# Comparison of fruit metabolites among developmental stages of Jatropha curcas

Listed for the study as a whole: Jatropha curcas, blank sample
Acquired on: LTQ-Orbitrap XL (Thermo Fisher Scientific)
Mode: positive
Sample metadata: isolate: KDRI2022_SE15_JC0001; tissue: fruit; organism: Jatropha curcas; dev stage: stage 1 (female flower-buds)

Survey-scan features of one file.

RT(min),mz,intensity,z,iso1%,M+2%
11.22,258.206,8.0e4,-,-,-
11.25,241.180,7.4e4,-,-,-
11.28,185.117,1.2e5,-,-,-
11.32,177.034,4.0e5,-,-,-
11.32,195.088,1.9e5,-,-,-
11.32,269.211,7.4e4,-,-,-
11.35,181.011,6.3e4,-,-,-
11.38,330.060,1.2e5,-,-,-
11.38,155.107,7.8e4,-,-,-
11.41,284.266,1.2e5,-,-,-
11.41,297.242,9.7e4,-,-,-
11.44,223.058,1.1e5,-,-,-
11.44,188.092,1.1e5,-,-,-
11.44,206.102,6.9e4,-,-,-
11.48,113.035,3.7e5,-,-,-
11.54,819.415,7.6e4,-,-,-
11.54,232.129,6.9e4,-,-,-
11.61,176.055,8.6e4,-,-,-
11.64,221.092,4.7e5,1,14,-
11.64,189.123,2.0e5,1,6,-
11.64,130.602,1.1e5,-,-,-
11.64,107.599,9.5e4,-,-,-
11.64,213.105,5.8e4,-,-,-
11.67,264.071,3.2e5,1,10,-
11.67,260.197,1.9e5,-,-,-
11.70,229.155,3.4e5,1,13,-
11.70,247.129,1.6e5,-,-,-
11.70,233.150,1.3e5,-,-,-
11.70,361.046,7.3e4,-,-,-
11.70,245.073,6.1e4,-,-,-
11.73,190.071,3.8e5,-,-,-
11.73,513.104,2.9e5,1,13,-
11.73,139.050,2.1e5,-,-,-
11.73,147.065,1.7e5,-,-,-
11.73,315.040,1.3e5,-,-,-
11.73,224.076,1.3e5,-,-,-
11.73,264.050,1.2e5,-,-,-
11.73,183.042,1.2e5,2,21,-
11.73,361.064,1.2e5,-,-,-
11.73,1123.678,9.6e4,-,-,-
11.73,129.055,8.6e4,-,-,-
11.73,162.529,7.7e4,-,-,-
11.73,386.085,7.4e4,-,-,-
11.73,757.174,6.9e4,-,-,-
11.73,172.060,6.3e4,-,-,-
11.73,345.001,6.2e4,-,-,-
11.73,133.050,5.8e4,-,-,-
11.76,784.272,7.2e4,-,-,-
11.76,342.139,6.5e4,-,-,-
11.76,376.171,5.9e4,-,-,-
11.79,611.287,1.0e5,-,-,-
11.82,385.129,3.6e5,1,16,-
11.82,284.134,2.3e5,-,-,-
11.82,132.104,1.7e5,1,14,46
11.82,398.202,9.6e4,-,-,-
11.82,188.116,6.8e4,-,-,-
11.86,177.034,2.9e5,-,-,-
11.86,374.144,1.1e5,-,-,-
11.86,212.092,6.0e4,-,-,-
11.89,334.161,1.1e5,-,-,-
11.89,246.145,1.1e5,-,-,-
11.89,175.108,9.9e4,-,-,-
11.89,281.247,9.9e4,-,-,-
11.89,314.144,8.1e4,-,-,-
11.92,283.129,6.0e4,-,-,-
11.92,178.144,5.8e4,-,-,-
11.95,230.024,3.8e5,1,7,-
11.95,279.029,3.4e5,-,-,-
11.95,321.076,2.4e5,-,-,-
11.95,346.054,2.2e5,-,-,-
11.95,249.055,2.1e5,1,10,-
11.95,199.133,1.1e5,-,-,-
11.95,227.139,1.0e5,-,-,-
11.95,461.698,9.9e4,2,49,-
11.95,180.124,9.6e4,-,-,-
11.95,207.008,8.8e4,-,-,-
11.95,248.034,8.7e4,-,-,-
11.95,188.997,7.6e4,-,-,-
11.95,213.980,7.2e4,-,-,-
11.95,297.039,6.8e4,-,-,-
11.95,261.018,6.7e4,-,-,-
11.95,161.081,6.6e4,-,-,-
11.95,120.021,6.3e4,-,-,-
11.95,159.113,6.0e4,-,-,-
11.95,235.021,5.9e4,-,-,-
11.95,101.023,5.8e4,-,-,-
11.95,364.196,5.7e4,-,-,-
11.98,188.055,4.9e5,1,7,-
11.98,260.160,2.0e5,-,-,-
11.98,247.165,1.7e5,-,-,-
11.98,157.086,9.0e4,-,-,-
11.98,320.181,7.9e4,-,-,-
11.98,170.045,7.4e4,-,-,-
11.98,143.070,6.3e4,-,-,-
11.98,297.108,6.1e4,-,-,-
12.02,219.134,2.7e5,-,-,-
12.02,276.155,1.4e5,-,-,-
12.05,193.131,2.7e5,2,12,-
12.05,247.129,2.4e5,-,-,-
12.08,177.034,2.9e5,-,-,-
